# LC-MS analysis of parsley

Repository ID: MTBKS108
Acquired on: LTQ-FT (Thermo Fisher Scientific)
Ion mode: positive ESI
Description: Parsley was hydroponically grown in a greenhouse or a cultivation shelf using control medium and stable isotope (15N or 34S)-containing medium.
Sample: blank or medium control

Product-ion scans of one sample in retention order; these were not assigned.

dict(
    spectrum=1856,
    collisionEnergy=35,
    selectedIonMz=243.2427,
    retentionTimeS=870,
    peakList={94.972: 3, 106.975: 2, 153.007: 4, 169.137: 6, 170.981: 2, 173.225: 8, 184.808: 4, 198.167: 100, 199.120: 3, 201.888: 16, 206.968: 3, 210.919: 5, 212.959: 2, 215.059: 3, 225.143: 35, 227.054: 10, 228.965: 3}
)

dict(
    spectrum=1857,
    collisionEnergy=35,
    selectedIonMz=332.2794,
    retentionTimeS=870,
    peakList={111.082: 5, 130.950: 4, 140.996: 5, 182.991: 3, 251.205: 4, 254.121: 3, 256.222: 13, 268.992: 4, 272.859: 6, 286.004: 8, 286.951: 25, 290.772: 54, 296.181: 8, 308.703: 3, 313.855: 100, 315.048: 29, 316.044: 5, 316.967: 18, 320.309: 19}
)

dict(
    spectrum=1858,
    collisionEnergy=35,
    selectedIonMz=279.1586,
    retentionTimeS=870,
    peakList={95.048: 3, 120.980: 2, 148.924: 27, 166.946: 8, 204.136: 8, 204.916: 100, 221.192: 3, 243.173: 7, 261.136: 13, 262.947: 2}
)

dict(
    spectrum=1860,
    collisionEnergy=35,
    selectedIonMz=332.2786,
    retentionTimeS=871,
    peakList={139.954: 9, 192.959: 12, 196.907: 14, 231.936: 4, 244.281: 11, 253.909: 3, 256.174: 4, 269.091: 6, 286.275: 40, 287.225: 14, 287.964: 15, 290.791: 29, 292.119: 15, 299.975: 57, 302.204: 12, 305.846: 4, 308.316: 8, 308.938: 6, 311.224: 5, 313.790: 100, 314.906: 41, 317.071: 6}
)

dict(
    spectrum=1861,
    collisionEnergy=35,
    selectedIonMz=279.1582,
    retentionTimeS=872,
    peakList={148.995: 27, 166.974: 4, 204.769: 100, 221.229: 3, 223.014: 2, 235.020: 2, 237.232: 4, 237.861: 5, 243.299: 7, 261.083: 16}
)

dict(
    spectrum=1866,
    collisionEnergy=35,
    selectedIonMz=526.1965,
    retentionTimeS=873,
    peakList={396.286: 60, 413.945: 54, 446.702: 23, 453.760: 35, 465.007: 77, 467.760: 37, 470.254: 25, 480.098: 100, 483.248: 37, 508.734: 75}
)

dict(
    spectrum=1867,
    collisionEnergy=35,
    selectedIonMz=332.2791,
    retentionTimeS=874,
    peakList={123.002: 4, 160.090: 4, 164.834: 3, 168.990: 7, 199.215: 5, 232.280: 7, 234.092: 3, 252.977: 6, 255.098: 3, 255.796: 8, 258.036: 4, 260.042: 3, 272.768: 20, 290.945: 19, 297.183: 10, 304.306: 7, 313.928: 100}
)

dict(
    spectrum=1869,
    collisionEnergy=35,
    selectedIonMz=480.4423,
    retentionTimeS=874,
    peakList={416.907: 65, 420.510: 48, 433.881: 69, 461.783: 21, 462.769: 100}
)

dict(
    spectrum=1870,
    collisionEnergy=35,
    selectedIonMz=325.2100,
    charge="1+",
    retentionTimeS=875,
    peakList={212.179: 3, 213.046: 3, 268.147: 46, 269.138: 100, 307.017: 2}
)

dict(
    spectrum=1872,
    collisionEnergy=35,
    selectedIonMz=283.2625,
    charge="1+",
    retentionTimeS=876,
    peakList={92.934: 4, 95.074: 22, 96.893: 3, 106.974: 7, 109.006: 11, 111.084: 4, 114.926: 3, 121.098: 9, 122.919: 3, 135.062: 22, 137.063: 4, 149.108: 18, 151.061: 3, 155.123: 3, 163.094: 5, 165.203: 7, 177.128: 7, 183.154: 4, 184.971: 3, 191.173: 9, 199.179: 5, 213.152: 3, 237.175: 6, 247.197: 45, 265.189: 100, 266.261: 4, 267.021: 6, 268.170: 2}
)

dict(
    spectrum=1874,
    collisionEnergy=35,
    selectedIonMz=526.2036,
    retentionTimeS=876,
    peakList={441.050: 64, 446.790: 40, 453.703: 50, 463.117: 57, 485.051: 22, 489.841: 46, 490.786: 44, 492.938: 100, 508.119: 29, 509.697: 56}
)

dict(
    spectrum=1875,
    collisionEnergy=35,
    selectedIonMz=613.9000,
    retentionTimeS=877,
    peakList={422.000: 51, 427.114: 42, 567.296: 100, 595.841: 90}
)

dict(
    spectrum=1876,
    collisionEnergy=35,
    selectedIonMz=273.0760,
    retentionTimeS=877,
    peakList={95.088: 5, 108.992: 3, 123.010: 10, 131.019: 2, 135.037: 9, 135.915: 3, 149.080: 20, 158.985: 5, 163.183: 17, 169.115: 7, 173.184: 4, 177.145: 12, 184.972: 5, 186.002: 6, 199.034: 14, 212.951: 3, 215.247: 3, 217.048: 14, 225.992: 8, 226.930: 11, 230.845: 13, 231.934: 27, 240.768: 71, 245.113: 5, 255.044: 100, 256.001: 6, 256.916: 4}
)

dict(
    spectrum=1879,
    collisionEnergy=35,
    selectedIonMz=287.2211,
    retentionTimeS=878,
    peakList={125.003: 15, 132.958: 12, 133.840: 3, 135.116: 10, 153.081: 3, 159.083: 10, 160.981: 10, 161.935: 7, 162.971: 3, 174.874: 10, 177.228: 8, 183.210: 3, 187.025: 14, 189.073: 11, 191.173: 18, 198.923: 22, 203.093: 3, 216.940: 4, 223.021: 9, 224.919: 39, 239.964: 3, 241.017: 8, 245.925: 18, 257.093: 3, 259.113: 15, 269.102: 100, 269.889: 25, 270.922: 10}
)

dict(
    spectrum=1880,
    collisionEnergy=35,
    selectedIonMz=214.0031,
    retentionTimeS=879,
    peakList={87.941: 2, 101.913: 3, 157.991: 10, 172.980: 100, 177.145: 3, 195.130: 7, 196.079: 5}
)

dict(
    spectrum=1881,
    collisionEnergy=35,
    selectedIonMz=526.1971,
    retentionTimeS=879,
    peakList={283.096: 30, 434.053: 16, 483.064: 100, 507.435: 22, 509.050: 20, 509.652: 16}
)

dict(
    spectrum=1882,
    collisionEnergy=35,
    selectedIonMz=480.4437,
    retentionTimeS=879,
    peakList={175.120: 17, 395.015: 36, 418.454: 29, 448.989: 18, 461.124: 24, 462.912: 100}
)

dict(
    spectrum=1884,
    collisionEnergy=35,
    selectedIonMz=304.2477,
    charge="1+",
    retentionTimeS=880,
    peakList={113.037: 2, 198.905: 13, 227.152: 3, 259.138: 3, 262.935: 13, 271.758: 2, 286.211: 50, 286.835: 100}
)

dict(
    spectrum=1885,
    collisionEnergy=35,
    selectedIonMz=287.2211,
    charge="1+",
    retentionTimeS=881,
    peakList={96.988: 7, 110.895: 14, 118.932: 6, 123.125: 9, 124.895: 10, 137.131: 10, 147.113: 13, 157.037: 15, 157.847: 5, 163.189: 11, 171.164: 6, 173.148: 7, 174.944: 83, 187.190: 9, 199.094: 37, 210.912: 5, 222.925: 41, 224.954: 100, 227.159: 5, 238.218: 8, 240.830: 19, 243.065: 12, 251.886: 19, 253.971: 8, 254.940: 7, 269.101: 32, 283.066: 5}
)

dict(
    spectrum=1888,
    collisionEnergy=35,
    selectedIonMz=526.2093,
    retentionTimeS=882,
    peakList={427.892: 32, 480.509: 95, 491.032: 30, 502.040: 24, 508.307: 81, 509.042: 100, 510.978: 95}
)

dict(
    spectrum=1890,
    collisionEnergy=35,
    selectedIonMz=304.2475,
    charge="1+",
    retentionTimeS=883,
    peakList={111.103: 2, 199.055: 10, 258.190: 3, 259.023: 2, 262.864: 10, 271.993: 3, 286.106: 29, 286.941: 100}
)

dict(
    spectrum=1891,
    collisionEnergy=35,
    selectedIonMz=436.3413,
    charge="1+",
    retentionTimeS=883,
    peakList={149.016: 3, 391.063: 100}
)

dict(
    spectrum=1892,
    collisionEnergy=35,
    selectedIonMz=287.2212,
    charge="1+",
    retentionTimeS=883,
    peakList={110.982: 18, 124.925: 28, 128.924: 15, 163.149: 12, 174.825: 59, 177.142: 9, 185.078: 15, 187.040: 30, 189.110: 13, 199.230: 58, 203.056: 19, 211.165: 26, 214.961: 16, 223.027: 15, 224.949: 100, 227.233: 17, 229.206: 21, 240.997: 20, 243.233: 28, 246.728: 20, 253.896: 13, 255.030: 22, 267.250: 10, 269.064: 94, 270.180: 34, 270.886: 39, 273.084: 10, 278.130: 27}
)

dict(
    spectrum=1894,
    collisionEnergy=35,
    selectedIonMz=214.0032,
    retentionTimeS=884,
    peakList={87.983: 5, 101.929: 3, 157.901: 30, 172.884: 100, 177.219: 2, 178.143: 2, 195.079: 8, 196.043: 13, 197.194: 5}
)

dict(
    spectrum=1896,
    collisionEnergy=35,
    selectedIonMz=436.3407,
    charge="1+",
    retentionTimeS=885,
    peakList={149.036: 3, 278.827: 2, 391.001: 100, 418.048: 2}
)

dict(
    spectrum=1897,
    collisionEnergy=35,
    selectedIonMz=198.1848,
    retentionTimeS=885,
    peakList={66.924: 20, 69.014: 42, 70.973: 12, 71.895: 16, 78.964: 21, 80.941: 59, 82.887: 100, 84.908: 10, 85.965: 18, 92.988: 41, 94.972: 46, 97.051: 87, 99.993: 28, 106.989: 55, 109.072: 12, 111.058: 42, 113.976: 32, 121.059: 46, 125.124: 17, 128.105: 24, 134.981: 12, 138.007: 9, 139.035: 7, 142.188: 9, 156.049: 13, 156.960: 8, 162.988: 17, 180.177: 21}
)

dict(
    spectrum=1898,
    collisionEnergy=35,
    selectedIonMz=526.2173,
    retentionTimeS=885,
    peakList={383.035: 22, 433.893: 17, 451.921: 10, 480.109: 100, 494.239: 8, 507.804: 40, 512.179: 29}
)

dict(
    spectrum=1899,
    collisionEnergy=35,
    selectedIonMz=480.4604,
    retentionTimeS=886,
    peakList={322.031: 39, 420.198: 37, 423.061: 19, 433.978: 100, 437.032: 35, 443.178: 55, 461.701: 67, 463.063: 71}
)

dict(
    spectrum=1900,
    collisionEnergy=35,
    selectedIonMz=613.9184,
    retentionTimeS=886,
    peakList={270.313: 77, 271.123: 39, 357.942: 69, 371.058: 26, 540.565: 40, 555.331: 29, 592.579: 43, 595.605: 59, 596.440: 100}
)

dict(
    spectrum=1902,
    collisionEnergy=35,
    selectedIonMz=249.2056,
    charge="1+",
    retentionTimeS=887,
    peakList={100.944: 7, 114.859: 35, 116.852: 16, 133.064: 2, 172.922: 100, 174.991: 8, 193.159: 3, 231.135: 6}
)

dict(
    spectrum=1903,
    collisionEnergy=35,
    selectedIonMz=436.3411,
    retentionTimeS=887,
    peakList={148.981: 3, 278.786: 2, 363.997: 2, 390.434: 14, 391.081: 100}
)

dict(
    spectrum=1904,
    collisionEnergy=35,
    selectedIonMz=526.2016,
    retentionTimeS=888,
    peakList={413.378: 8, 427.906: 22, 479.901: 52, 485.197: 31, 492.970: 100, 501.975: 11, 504.048: 18, 508.849: 50}
)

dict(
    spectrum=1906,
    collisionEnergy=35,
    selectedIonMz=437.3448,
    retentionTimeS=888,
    peakList={390.949: 11, 392.126: 100, 395.735: 10, 405.152: 3, 418.991: 13}
)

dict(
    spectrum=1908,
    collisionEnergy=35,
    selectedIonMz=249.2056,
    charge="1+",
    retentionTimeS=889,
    peakList={114.874: 35, 116.937: 11, 173.009: 100, 175.033: 5, 190.937: 2, 193.099: 3, 231.102: 8}
)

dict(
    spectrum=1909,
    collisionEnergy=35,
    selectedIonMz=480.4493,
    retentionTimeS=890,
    peakList={263.997: 31, 287.850: 42, 308.852: 54, 438.716: 62, 439.673: 20, 461.923: 100}
)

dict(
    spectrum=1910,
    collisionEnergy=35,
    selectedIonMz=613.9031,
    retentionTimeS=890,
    peakList={357.141: 21, 359.112: 34, 496.119: 30, 567.749: 100, 586.292: 68, 597.088: 21, 600.746: 44}
)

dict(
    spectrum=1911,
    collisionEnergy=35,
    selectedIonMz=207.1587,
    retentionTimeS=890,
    peakList={88.964: 23, 118.993: 2, 132.992: 50, 145.015: 31, 147.103: 2, 150.985: 100, 161.028: 3, 177.043: 9, 189.193: 13}
)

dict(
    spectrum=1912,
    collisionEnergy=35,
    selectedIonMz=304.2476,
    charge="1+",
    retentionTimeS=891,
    peakList={133.126: 4, 146.984: 4, 151.023: 7, 169.000: 6, 191.195: 2, 196.064: 5, 199.856: 5, 201.999: 3, 212.886: 4, 227.029: 2, 259.039: 33, 259.943: 3, 263.927: 100, 272.819: 5, 276.825: 2, 287.040: 55, 287.794: 95, 289.834: 7, 292.829: 9}
)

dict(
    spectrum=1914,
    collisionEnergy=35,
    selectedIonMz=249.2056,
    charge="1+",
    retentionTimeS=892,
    peakList={100.976: 8, 114.921: 36, 116.850: 15, 173.001: 100, 174.980: 6, 191.034: 2, 193.084: 3, 205.188: 2, 230.961: 10}
)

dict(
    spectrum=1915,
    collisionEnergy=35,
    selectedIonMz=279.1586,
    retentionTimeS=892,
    peakList={148.885: 36, 162.977: 4, 164.989: 2, 167.033: 7, 200.921: 2, 204.184: 5, 204.858: 100, 219.060: 3, 221.120: 6, 233.065: 2, 237.997: 19, 243.257: 4, 261.024: 11}
)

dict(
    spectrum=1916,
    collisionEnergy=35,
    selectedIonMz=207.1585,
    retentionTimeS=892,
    peakList={89.005: 15, 101.022: 3, 106.914: 2, 133.077: 50, 144.987: 26, 151.037: 100, 160.927: 4, 176.932: 9, 189.134: 9}
)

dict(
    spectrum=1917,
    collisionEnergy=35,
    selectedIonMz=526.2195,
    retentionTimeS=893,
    peakList={221.062: 43, 251.238: 29, 268.895: 28, 372.278: 28, 484.655: 100, 488.065: 34, 499.043: 22, 508.444: 23, 509.917: 32}
)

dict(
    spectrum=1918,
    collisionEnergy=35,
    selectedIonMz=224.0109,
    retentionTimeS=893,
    peakList={151.871: 4, 152.938: 10, 178.073: 5, 182.920: 100, 200.845: 6, 205.911: 16, 207.019: 58, 208.044: 21}
)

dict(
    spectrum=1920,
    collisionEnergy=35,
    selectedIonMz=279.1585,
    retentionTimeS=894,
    peakList={148.989: 28, 166.991: 5, 203.101: 3, 204.892: 100, 221.153: 4, 223.034: 4, 233.060: 3, 237.891: 33, 243.161: 2, 261.074: 12}
)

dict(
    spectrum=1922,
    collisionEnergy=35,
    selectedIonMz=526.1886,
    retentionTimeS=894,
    peakList={304.282: 7, 322.319: 20, 383.804: 8, 479.687: 57, 485.491: 38, 500.831: 21, 507.715: 100, 508.895: 21}
)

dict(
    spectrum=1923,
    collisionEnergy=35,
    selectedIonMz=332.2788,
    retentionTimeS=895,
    peakList={123.131: 3, 130.844: 2, 146.871: 4, 168.805: 4, 183.006: 4, 198.947: 13, 214.747: 5, 229.859: 4, 242.141: 3, 250.853: 9, 253.162: 8, 259.089: 3, 268.782: 5, 287.069: 7, 288.750: 7, 290.975: 38, 300.115: 3, 303.051: 8, 308.028: 4, 308.816: 9, 310.064: 6, 311.231: 11, 313.950: 100, 314.854: 9}
)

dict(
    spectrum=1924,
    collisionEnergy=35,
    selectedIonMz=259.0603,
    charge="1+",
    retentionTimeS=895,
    peakList={128.893: 4, 133.047: 3, 134.947: 4, 136.941: 8, 173.853: 6, 174.886: 6, 176.963: 7, 184.118: 3, 185.005: 48, 188.968: 4, 199.138: 3, 202.243: 9, 203.094: 20, 213.229: 6, 214.268: 6, 215.935: 7, 218.000: 100, 224.181: 3, 226.825: 36, 229.172: 29, 239.095: 10, 240.936: 63, 241.852: 11, 245.101: 9}
)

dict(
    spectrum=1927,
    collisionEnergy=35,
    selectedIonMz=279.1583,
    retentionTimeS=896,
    peakList={149.020: 25, 166.966: 8, 204.852: 100, 221.118: 4, 237.935: 19, 261.168: 12}
)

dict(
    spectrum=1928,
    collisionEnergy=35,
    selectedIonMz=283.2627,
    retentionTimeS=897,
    peakList={95.058: 18, 97.097: 2, 107.061: 3, 109.058: 11, 123.068: 11, 134.976: 16, 143.021: 3, 148.973: 8, 151.094: 2, 153.108: 2, 154.992: 3, 163.049: 8, 165.159: 5, 169.087: 3, 185.221: 3, 191.106: 7, 199.215: 2, 227.071: 6, 237.076: 2, 241.205: 6, 242.020: 7, 247.244: 47, 251.114: 3, 255.115: 2, 260.060: 2, 265.149: 100, 266.030: 4, 266.944: 7}
)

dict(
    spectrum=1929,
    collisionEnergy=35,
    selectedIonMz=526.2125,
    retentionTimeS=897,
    peakList={449.158: 35, 484.915: 100, 502.120: 25}
)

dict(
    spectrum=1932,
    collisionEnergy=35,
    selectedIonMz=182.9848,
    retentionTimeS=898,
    peakList={88.884: 6, 93.001: 4, 95.024: 18, 97.031: 5, 98.950: 6, 104.965: 88, 109.062: 6, 113.093: 11, 121.049: 6, 123.012: 100, 125.137: 8, 126.959: 18, 136.031: 4, 137.000: 8, 137.939: 5, 138.912: 50, 147.058: 7, 150.971: 6, 155.028: 12, 156.130: 3, 156.939: 5, 159.139: 22, 159.847: 89, 165.021: 94, 167.083: 6, 173.962: 2}
)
